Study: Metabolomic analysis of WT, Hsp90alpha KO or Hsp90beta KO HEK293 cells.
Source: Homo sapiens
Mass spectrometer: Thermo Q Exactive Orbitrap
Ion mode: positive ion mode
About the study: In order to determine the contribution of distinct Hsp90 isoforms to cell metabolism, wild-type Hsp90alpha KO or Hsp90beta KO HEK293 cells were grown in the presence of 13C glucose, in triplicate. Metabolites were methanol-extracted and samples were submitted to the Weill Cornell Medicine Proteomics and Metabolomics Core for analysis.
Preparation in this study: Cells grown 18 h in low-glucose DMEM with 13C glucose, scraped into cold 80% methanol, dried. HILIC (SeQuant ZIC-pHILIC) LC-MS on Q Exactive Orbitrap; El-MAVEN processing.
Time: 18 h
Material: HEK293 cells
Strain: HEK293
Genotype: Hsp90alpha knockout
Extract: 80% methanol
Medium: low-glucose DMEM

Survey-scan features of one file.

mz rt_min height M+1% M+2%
284.083 12.57 1.6e5 - -
441.110 12.57 1.0e5 - -
290.145 12.57 5.2e4 - -
283.019 12.59 1.0e5 - -
208.073 12.59 8.7e4 - -
97.040 12.59 5.8e4 - -
206.066 12.59 5.2e4 - -
246.036 12.59 3.4e4 - -
248.062 12.59 3.4e4 - -
290.073 12.59 2.9e4 - -
150.067 12.61 2.7e5 - -
126.022 12.61 8.2e4 - -
414.897 12.61 7.1e4 - -
248.043 12.61 3.9e4 - -
120.056 12.61 3.7e4 - -
355.091 12.61 3.6e4 - -
102.124 12.61 3.3e4 - -
115.048 12.63 5.5e4 - -
484.170 12.63 4.8e4 - -
355.127 12.63 4.5e4 - -
121.069 12.63 3.7e4 - -
233.655 12.63 3.0e4 - -
106.050 12.65 8.0e4 - -
322.070 12.65 5.0e4 - -
528.838 12.65 3.8e4 - -
184.065 12.65 3.7e4 - -
182.081 12.65 3.7e4 - -
454.109 12.65 2.9e4 - -
90.055 12.67 3.8e5 - -
289.039 12.67 2.7e5 - -
145.097 12.67 8.8e4 - -
358.876 12.67 6.4e4 - -
560.949 12.67 3.4e4 - -
231.036 12.67 3.1e4 - -
261.037 12.69 1.1e5 - -
531.863 12.69 3.9e4 - -
128.071 12.71 1.6e5 - -
460.824 12.71 1.1e5 - -
218.943 12.71 7.6e4 - -
340.080 12.71 5.5e4 - -
333.086 12.71 4.9e4 - -
120.966 12.74 3.3e4 - -
280.060 12.76 1.4e5 - -
226.029 12.76 6.4e4 - -
342.117 12.76 3.9e4 - -
278.054 12.76 3.8e4 - -
244.039 12.76 3.8e4 - -
265.056 12.78 1.8e5 - -
409.138 12.78 5.5e4 - -
323.078 12.78 3.3e4 - -
161.993 12.78 3.2e4 - -
224.022 12.78 2.9e4 - -
142.948 12.80 2.8e5 - -
430.861 12.80 9.9e4 - -
373.154 12.80 9.5e4 23 -
183.975 12.80 8.1e4 - -
277.050 12.80 7.0e4 - -
320.053 12.80 6.9e4 - -
338.901 12.80 4.9e4 - -
377.166 12.80 4.4e4 - -
367.134 12.80 2.8e4 - -
273.037 12.82 2.4e5 9 12
416.873 12.82 1.4e5 - -
240.925 12.82 1.3e5 - -
391.182 12.82 5.3e4 - -
317.043 12.82 3.8e4 - -
291.047 12.84 1.3e5 - -
426.090 12.84 1.2e5 - -
427.095 12.84 6.1e4 - -
308.075 12.84 4.3e4 - -
394.091 12.84 3.7e4 - -
500.023 12.86 2.7e5 22 16
505.040 12.86 1.4e5 - -
313.029 12.86 1.2e5 - -
380.112 12.86 6.8e4 - -
262.907 12.86 6.7e4 - -
311.074 12.86 6.4e4 - -
438.855 12.86 3.3e4 - -
436.879 12.86 3.1e4 - -
504.978 12.88 6.8e4 - -
205.155 12.88 5.7e4 - -
234.077 12.88 4.7e4 - -
488.013 12.88 4.3e4 - -
315.130 12.90 3.9e5 - -
298.123 12.90 3.8e5 10 10
440.143 12.90 1.6e5 18 -
437.133 12.90 6.0e4 - -
393.047 12.90 4.7e4 - -
503.891 12.90 3.6e4 - -
320.146 12.90 3.2e4 - -
503.033 12.90 2.9e4 - -
79.032 12.90 2.9e4 - -
207.998 12.92 3.9e5 7 -
338.115 12.92 3.3e5 8 10
330.073 12.92 2.2e5 12 -
388.030 12.92 1.8e5 11 18
482.996 12.92 9.8e4 21 -
211.008 12.92 9.6e4 - -
292.102 12.92 9.5e4 - -
88.039 12.92 9.0e4 - -
332.095 12.92 7.4e4 - -
192.077 12.92 7.3e4 - -
304.032 12.92 5.1e4 - -
229.980 12.92 5.0e4 - -
302.117 12.94 1.5e5 - -
206.055 12.94 9.8e4 - -
410.012 12.94 3.6e4 - -
343.040 12.94 3.0e4 - -
315.186 12.97 6.2e4 - -
360.140 12.97 5.5e4 - -
296.098 12.97 3.8e4 - -
351.067 12.97 3.6e4 - -
171.005 12.99 5.6e4 - -
459.172 12.99 4.8e4 - -
159.076 12.99 2.9e4 - -
309.165 13.01 1.2e5 - -
359.139 13.01 9.7e4 - -
693.011 13.01 7.6e4 - -
395.123 13.01 3.8e4 - -
346.124 13.01 3.4e4 - -
152.047 13.01 3.0e4 - -
551.968 13.01 3.0e4 - -
185.128 13.03 7.3e4 - -
691.068 13.03 3.5e4 - -
839.879 13.03 3.1e4 - -
353.119 13.03 2.9e4 - -
535.003 13.05 1.4e5 19 -
303.047 13.05 1.0e5 - -
275.063 13.05 4.3e4 - -
532.995 13.05 3.5e4 - -
258.110 13.05 3.4e4 - -
823.904 13.05 3.2e4 - -
725.925 13.07 1.1e5 27 23
408.107 13.07 9.9e4 - -
294.128 13.07 7.5e4 - -
741.903 13.07 6.7e4 - -
703.955 13.07 6.1e4 - -
321.058 13.07 6.1e4 - -
595.063 13.09 3.0e4 - -
730.941 13.09 2.9e4 - -
605.979 13.11 2.7e5 15 13
218.984 13.11 8.9e4 - -
610.996 13.11 8.6e4 - -
128.143 13.11 5.5e4 - -
628.950 13.11 5.5e4 - -
102.125 13.11 3.5e4 - -
364.065 13.13 1.2e5 - -
508.034 13.13 1.1e5 - -
194.085 13.13 1.0e5 - -
368.103 13.13 7.0e4 - -
279.005 13.13 4.9e4 - -
684.952 13.13 4.7e4 - -
366.096 13.13 4.1e4 - -
241.049 13.15 4.0e5 - -
534.986 13.15 1.1e5 43 -
369.082 13.15 8.5e4 23 -
214.091 13.15 7.4e4 - -
305.172 13.15 3.4e4 - -
507.941 13.15 3.1e4 - -
530.046 13.17 3.7e5 20 -
586.976 13.17 2.4e5 15 -
589.105 13.17 2.3e5 - -
592.115 13.17 2.3e5 - -
627.948 13.17 1.8e5 - -
546.998 13.17 1.6e5 - -
126.998 13.17 1.3e5 - -
260.010 13.17 1.1e5 - -
587.098 13.17 7.9e4 59 -
643.926 13.17 6.8e4 - -
304.134 13.17 5.7e4 - -
631.019 13.17 5.5e4 39 89
545.947 13.17 5.4e4 - -
133.059 13.17 5.4e4 - -
343.234 13.17 5.0e4 - -
180.044 13.17 4.1e4 - -
229.227 13.17 4.1e4 - -
354.284 13.17 2.9e4 - -
529.971 13.19 3.9e5 31 21
576.015 13.19 2.6e5 40 23
140.002 13.19 2.6e5 - -
584.088 13.19 1.7e5 24 32
593.118 13.19 1.7e5 - -
528.039 13.19 8.9e4 - -
574.008 13.19 7.9e4 - -
628.001 13.19 7.8e4 - -
231.036 13.19 7.2e4 - -
632.965 13.19 6.9e4 - -
139.018 13.19 5.7e4 - -
575.011 13.19 5.2e4 - -
529.042 13.19 5.0e4 - -
166.051 13.19 4.5e4 - -
199.180 13.19 4.0e4 - -
127.623 13.19 3.9e4 - -
646.997 13.19 3.8e4 - -
184.065 13.19 3.7e4 - -
126.379 13.19 3.6e4 - -
240.065 13.19 3.4e4 - -
213.025 13.19 3.4e4 - -
158.012 13.19 3.2e4 - -
226.048 13.19 3.0e4 - -
